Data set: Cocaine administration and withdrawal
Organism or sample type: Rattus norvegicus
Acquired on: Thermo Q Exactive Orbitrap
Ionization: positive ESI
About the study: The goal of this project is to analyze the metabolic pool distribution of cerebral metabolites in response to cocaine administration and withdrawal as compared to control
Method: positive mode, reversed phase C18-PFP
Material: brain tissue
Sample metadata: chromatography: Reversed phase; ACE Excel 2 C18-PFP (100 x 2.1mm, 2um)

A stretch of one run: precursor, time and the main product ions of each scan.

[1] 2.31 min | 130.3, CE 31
data <- data.frame(mz = c(57.1, 74.1, 75.2, 84.1, 130.2),
  intensity = c(14, 100, 4, 3, 42))

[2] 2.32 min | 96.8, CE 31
data <- data.frame(mz = c(55.2, 67.2, 68.4, 69.1, 69.8, 79.1),
  intensity = c(31, 10, 10, 94, 5, 100))

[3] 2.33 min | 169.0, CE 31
data <- data.frame(mz = c(107.2, 109.2, 123.2, 137.0, 140.1, 141.2, 150.2, 151.1, 152.2),
  intensity = c(9, 6, 17, 23, 3, 32, 15, 100, 3))

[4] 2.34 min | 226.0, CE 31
data <- data.frame(mz = c(100.2, 105.2, 147.1, 165.1, 166.1, 169.2, 179.1, 180.1, 181.1, 182.0, 183.1, 193.1, 194.2, 197.1, 198.1, 207.1, 208.1, 209.2, 210.2),
  intensity = c(7, 5, 5, 6, 7, 7, 6, 4, 8, 6, 7, 3, 13, 13, 5, 13, 14, 100, 4))

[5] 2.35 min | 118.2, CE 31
data <- data.frame(mz = c(72.1),
  intensity = c(100))

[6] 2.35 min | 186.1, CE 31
data <- data.frame(mz = c(85.2, 95.1, 110.1, 111.2, 120.0, 123.2, 125.1, 126.1, 127.2, 129.2, 138.2, 139.1, 140.2, 141.2, 143.1, 144.2, 149.2, 150.2, 151.1, 153.1, 154.0, 155.0, 157.1, 158.2, 167.0, 168.3, 169.1, 170.1),
  intensity = c(6, 5, 66, 8, 4, 25, 7, 11, 4, 8, 5, 17, 20, 7, 8, 5, 11, 4, 15, 5, 6, 4, 28, 9, 100, 63, 88, 23))

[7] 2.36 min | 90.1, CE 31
data <- data.frame(mz = c(61.3, 62.1, 72.1, 73.2, 90.0),
  intensity = c(29, 44, 100, 4, 3))

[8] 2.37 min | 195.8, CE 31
data <- data.frame(mz = c(151.0, 163.9, 177.1, 178.0),
  intensity = c(4, 100, 4, 4))

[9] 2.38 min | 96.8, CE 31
data <- data.frame(mz = c(55.2, 67.1, 69.1, 79.1, 97.2),
  intensity = c(41, 5, 71, 100, 7))

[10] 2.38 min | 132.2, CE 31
data <- data.frame(mz = c(86.1),
  intensity = c(100))

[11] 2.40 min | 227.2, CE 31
data <- data.frame(mz = c(100.1, 209.2),
  intensity = c(6, 100))

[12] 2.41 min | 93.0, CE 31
data <- data.frame(mz = c(57.1, 74.5, 75.1),
  intensity = c(4, 6, 100))

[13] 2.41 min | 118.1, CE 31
data <- data.frame(mz = c(72.1),
  intensity = c(100))

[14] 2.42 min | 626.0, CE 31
data <- data.frame(mz = c(267.2, 306.2, 325.2, 363.2, 480.3, 481.3, 521.3, 541.8, 542.5, 575.2, 576.4, 577.4, 617.1),
  intensity = c(4, 6, 4, 7, 64, 13, 3, 3, 4, 100, 24, 4, 26))

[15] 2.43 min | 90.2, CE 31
data <- data.frame(mz = c(58.2, 61.1, 62.1, 72.1, 73.1),
  intensity = c(4, 27, 64, 100, 5))

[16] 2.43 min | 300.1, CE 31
data <- data.frame(mz = c(283.1),
  intensity = c(100))

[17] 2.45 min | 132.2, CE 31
data <- data.frame(mz = c(86.2),
  intensity = c(100))

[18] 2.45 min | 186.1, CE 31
data <- data.frame(mz = c(85.3, 104.2, 110.1, 111.1, 114.1, 120.2, 123.1, 125.1, 126.2, 127.2, 128.3, 139.1, 140.2, 141.2, 143.1, 149.1, 150.2, 151.1, 153.1, 154.1, 155.1, 157.2, 158.1, 159.1, 167.0, 168.3, 169.1, 170.1),
  intensity = c(5, 3, 69, 8, 4, 3, 21, 6, 12, 15, 4, 15, 37, 11, 12, 11, 4, 15, 8, 7, 7, 24, 12, 5, 100, 71, 86, 23))

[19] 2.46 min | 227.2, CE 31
data <- data.frame(mz = c(100.2, 209.2, 210.2),
  intensity = c(6, 100, 5))

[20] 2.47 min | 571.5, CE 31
data <- data.frame(mz = c(341.3, 354.2, 402.8, 438.5, 439.5, 443.5, 452.3, 452.9, 460.6, 525.8),
  intensity = c(4, 3, 12, 50, 3, 14, 60, 27, 100, 15))

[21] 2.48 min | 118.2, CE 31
data <- data.frame(mz = c(72.1),
  intensity = c(100))

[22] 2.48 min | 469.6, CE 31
data <- data.frame(mz = c(161.1, 189.0, 402.2, 416.4, 442.8, 446.4, 448.9, 457.6),
  intensity = c(4, 9, 7, 5, 7, 4, 100, 30))

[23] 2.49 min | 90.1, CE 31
data <- data.frame(mz = c(60.8, 61.8, 72.1, 73.2, 90.1),
  intensity = c(11, 73, 100, 5, 5))

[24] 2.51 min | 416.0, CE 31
data <- data.frame(mz = c(343.1, 399.0),
  intensity = c(4, 100))

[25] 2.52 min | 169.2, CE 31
data <- data.frame(mz = c(150.3, 151.2, 152.2),
  intensity = c(5, 100, 3))

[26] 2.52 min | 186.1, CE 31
data <- data.frame(mz = c(110.1, 111.1, 126.1, 139.1, 140.2, 156.9, 158.2, 167.0, 168.1, 169.1, 170.1),
  intensity = c(100, 16, 4, 4, 5, 5, 4, 37, 17, 15, 6))

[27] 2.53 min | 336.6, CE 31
data <- data.frame(mz = c(132.1, 194.1, 212.1, 263.2, 265.4, 275.2, 278.0, 290.2, 291.1, 292.1, 293.2, 294.1, 295.2, 303.2, 304.2, 308.3, 309.1, 310.1, 318.1, 319.2, 320.3, 336.2),
  intensity = c(6, 5, 4, 4, 3, 3, 19, 10, 8, 5, 5, 10, 100, 5, 6, 9, 9, 5, 10, 19, 6, 4))

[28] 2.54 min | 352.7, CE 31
data <- data.frame(mz = c(123.2, 162.1, 202.1, 213.2, 214.0, 215.1, 216.1, 231.9, 233.0, 234.0, 281.2, 293.6, 294.2, 308.1, 309.1, 311.1, 312.3, 324.4, 333.1, 334.3, 335.3, 336.3),
  intensity = c(6, 14, 8, 5, 36, 16, 18, 7, 4, 3, 5, 15, 38, 4, 3, 100, 4, 6, 4, 7, 14, 4))

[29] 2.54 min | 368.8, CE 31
data <- data.frame(mz = c(110.1, 166.5, 185.1, 187.2, 219.2, 231.1, 232.2, 270.1, 281.1, 295.3, 307.3, 322.3, 324.2, 325.2, 327.3, 335.0, 337.2, 338.2, 339.1, 349.5, 350.3, 351.2, 352.5, 357.2, 359.3, 360.2, 361.2, 362.3),
  intensity = c(5, 4, 100, 3, 4, 8, 4, 5, 9, 13, 3, 13, 7, 4, 4, 4, 10, 26, 30, 3, 11, 5, 8, 4, 12, 21, 45, 10))

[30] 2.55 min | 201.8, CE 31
data <- data.frame(mz = c(76.1, 85.1, 102.3, 111.2, 127.1, 128.5, 129.1, 141.1, 142.1, 143.3, 144.4, 145.2, 146.4, 154.2, 155.2, 156.1, 157.2, 158.4, 159.2, 160.1, 166.1, 169.3, 170.1, 173.3, 174.1, 183.1, 184.1, 185.1),
  intensity = c(8, 4, 9, 11, 19, 4, 17, 5, 34, 7, 6, 6, 3, 3, 14, 34, 7, 7, 66, 18, 6, 4, 4, 8, 15, 44, 100, 52))

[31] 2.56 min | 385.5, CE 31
data <- data.frame(mz = c(201.2, 217.1, 238.1, 239.1, 249.2, 252.2, 253.2, 254.9, 256.0, 257.1, 295.1, 314.2, 338.9, 340.1, 341.2, 342.2, 352.6, 353.3, 354.2, 358.2, 366.3, 367.1, 368.1, 369.1, 375.4, 376.2, 377.1, 385.2),
  intensity = c(20, 26, 25, 18, 15, 33, 15, 100, 53, 67, 16, 15, 25, 29, 71, 32, 14, 16, 20, 14, 56, 51, 46, 37, 17, 23, 17, 26))

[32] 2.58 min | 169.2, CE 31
data <- data.frame(mz = c(150.2, 151.1),
  intensity = c(22, 100))

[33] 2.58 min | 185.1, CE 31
data <- data.frame(mz = c(109.2, 110.1, 167.1),
  intensity = c(7, 100, 30))

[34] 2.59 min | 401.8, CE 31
data <- data.frame(mz = c(194.0, 250.1, 251.1, 265.3, 283.4, 310.8, 313.3, 327.1, 330.2, 340.1, 343.3, 344.2, 354.0, 355.3, 356.4, 357.2, 358.1, 359.2, 360.2, 371.2, 373.2, 374.3, 380.9, 383.3, 384.2, 385.2, 391.6, 393.7),
  intensity = c(15, 11, 10, 10, 11, 13, 16, 11, 11, 10, 11, 10, 12, 25, 26, 20, 37, 19, 32, 24, 34, 23, 28, 31, 100, 72, 13, 20))

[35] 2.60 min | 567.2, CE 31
data <- data.frame(mz = c(177.2, 205.0, 333.1, 511.6, 515.9, 531.0, 549.2, 550.1, 557.9),
  intensity = c(7, 8, 7, 100, 16, 3, 10, 3, 11))

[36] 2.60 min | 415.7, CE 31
data <- data.frame(mz = c(129.2, 269.7, 327.0, 328.3, 329.2, 337.5, 338.2, 339.0, 343.0, 351.2, 355.1, 356.0, 357.1, 359.1, 368.5, 370.7, 371.5, 373.2, 384.5, 385.3, 387.1, 388.2, 391.8, 397.1, 398.0, 399.0, 401.5, 406.8),
  intensity = c(4, 5, 11, 5, 9, 4, 6, 11, 8, 5, 23, 100, 5, 5, 4, 6, 4, 6, 4, 9, 6, 6, 6, 57, 60, 52, 6, 7))

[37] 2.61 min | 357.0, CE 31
data <- data.frame(mz = c(340.1),
  intensity = c(100))

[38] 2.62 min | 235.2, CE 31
data <- data.frame(mz = c(86.1, 87.2),
  intensity = c(100, 4))

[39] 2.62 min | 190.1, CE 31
data <- data.frame(mz = c(144.1, 172.0, 173.0, 190.1),
  intensity = c(7, 100, 9, 23))

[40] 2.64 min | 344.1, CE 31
data <- data.frame(mz = c(327.1),
  intensity = c(100))

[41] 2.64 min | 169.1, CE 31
data <- data.frame(mz = c(150.1, 151.1, 152.1),
  intensity = c(24, 100, 4))

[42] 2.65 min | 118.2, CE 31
data <- data.frame(mz = c(72.1),
  intensity = c(100))

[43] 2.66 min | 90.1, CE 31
data <- data.frame(mz = c(61.2, 62.0, 72.1, 73.2),
  intensity = c(36, 48, 100, 3))

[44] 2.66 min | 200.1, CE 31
data <- data.frame(mz = c(154.0, 183.0),
  intensity = c(100, 8))

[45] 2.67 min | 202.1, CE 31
data <- data.frame(mz = c(154.2, 155.1, 156.1, 185.0),
  intensity = c(5, 27, 100, 10))

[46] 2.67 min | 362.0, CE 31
data <- data.frame(mz = c(344.1),
  intensity = c(100))

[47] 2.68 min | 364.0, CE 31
data <- data.frame(mz = c(345.2, 346.1),
  intensity = c(54, 100))

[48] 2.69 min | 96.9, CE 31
data <- data.frame(mz = c(69.3, 96.8),
  intensity = c(24, 100))

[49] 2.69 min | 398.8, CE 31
data <- data.frame(mz = c(155.2, 180.0, 200.2, 246.0, 247.1, 252.3, 257.2, 270.3, 272.4, 283.1, 308.3, 324.0, 325.3, 326.3, 336.4, 341.5, 352.3, 353.3, 354.0, 354.7, 366.2, 371.0, 371.9, 380.3, 381.2, 382.0, 384.7, 398.8),
  intensity = c(20, 18, 20, 82, 15, 12, 15, 21, 20, 12, 16, 13, 24, 42, 24, 40, 100, 79, 46, 16, 42, 19, 17, 36, 27, 21, 27, 23))

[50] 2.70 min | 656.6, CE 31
data <- data.frame(mz = c(245.2, 416.1, 546.2, 563.2, 569.5, 586.9, 595.5, 596.4, 623.4, 627.5, 636.6, 643.2, 644.8, 647.4),
  intensity = c(4, 3, 3, 5, 3, 4, 19, 3, 9, 3, 5, 10, 100, 6))

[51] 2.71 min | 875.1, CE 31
data <- data.frame(mz = c(528.2, 563.2, 664.1, 665.0, 673.3, 674.3, 691.2, 720.6, 755.3, 788.2, 789.2, 793.5, 817.1, 817.8, 823.3, 824.4, 826.0, 829.1, 830.2, 830.9, 831.5, 836.4, 837.1, 848.5, 853.3, 854.4, 857.3, 863.1),
  intensity = c(10, 9, 48, 9, 9, 14, 14, 15, 16, 10, 11, 53, 15, 18, 100, 10, 21, 15, 40, 13, 14, 39, 17, 12, 39, 9, 15, 72))
